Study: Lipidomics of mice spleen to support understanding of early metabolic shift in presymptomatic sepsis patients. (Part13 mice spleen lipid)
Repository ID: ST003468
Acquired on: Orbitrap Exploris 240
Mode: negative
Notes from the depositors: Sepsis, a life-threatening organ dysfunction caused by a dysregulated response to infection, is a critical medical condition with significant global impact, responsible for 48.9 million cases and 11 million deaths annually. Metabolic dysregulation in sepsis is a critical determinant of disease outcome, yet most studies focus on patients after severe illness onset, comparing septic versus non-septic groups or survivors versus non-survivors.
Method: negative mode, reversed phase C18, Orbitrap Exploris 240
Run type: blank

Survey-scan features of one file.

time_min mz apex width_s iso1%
12.56 256.822 2.5e4 26 -
12.56 525.144 2.1e4 10 -
12.57 227.796 5.0e4 3 -
12.57 305.900 2.7e4 25 -
12.58 462.879 2.4e4 27 -
12.58 439.888 2.2e4 18 -
12.59 492.831 2.9e4 70 -
12.60 796.738 2.7e4 11 -
12.60 774.745 2.1e4 7 -
12.61 520.833 2.9e4 20 -
12.62 587.837 2.5e4 10 -
12.63 706.760 2.2e4 3 -
12.63 359.872 2.1e4 9 -
12.63 569.846 2.1e4 7 -
12.64 384.875 4.1e4 18 -
12.64 650.797 2.7e4 15 -
12.64 572.850 2.4e4 4 -
12.64 603.809 2.2e4 9 -
12.65 234.912 3.8e4 7 -
12.67 690.844 2.4e4 13 -
12.67 208.936 2.2e4 16 -
12.68 495.845 2.7e4 33 -
12.69 306.859 2.6e4 15 -
12.69 608.812 2.3e4 7 -
12.70 588.820 2.9e4 5 -
12.70 593.853 2.1e4 4 -
12.71 424.843 2.2e4 9 -
12.72 582.809 2.4e4 9 -
12.72 436.816 2.2e4 24 -
12.73 457.879 3.7e4 18 -
12.73 250.145 2.5e4 17 -
12.73 541.839 2.4e4 15 -
12.74 564.829 2.6e4 25 -
12.75 201.071 4.4e4 6 -
12.77 522.195 2.7e4 9 -
12.77 608.330 2.5e4 12 -
12.78 275.906 4.1e4 11 -
12.78 482.811 3.3e4 11 -
12.78 299.905 3.2e4 15 -
12.78 262.857 2.9e4 9 -
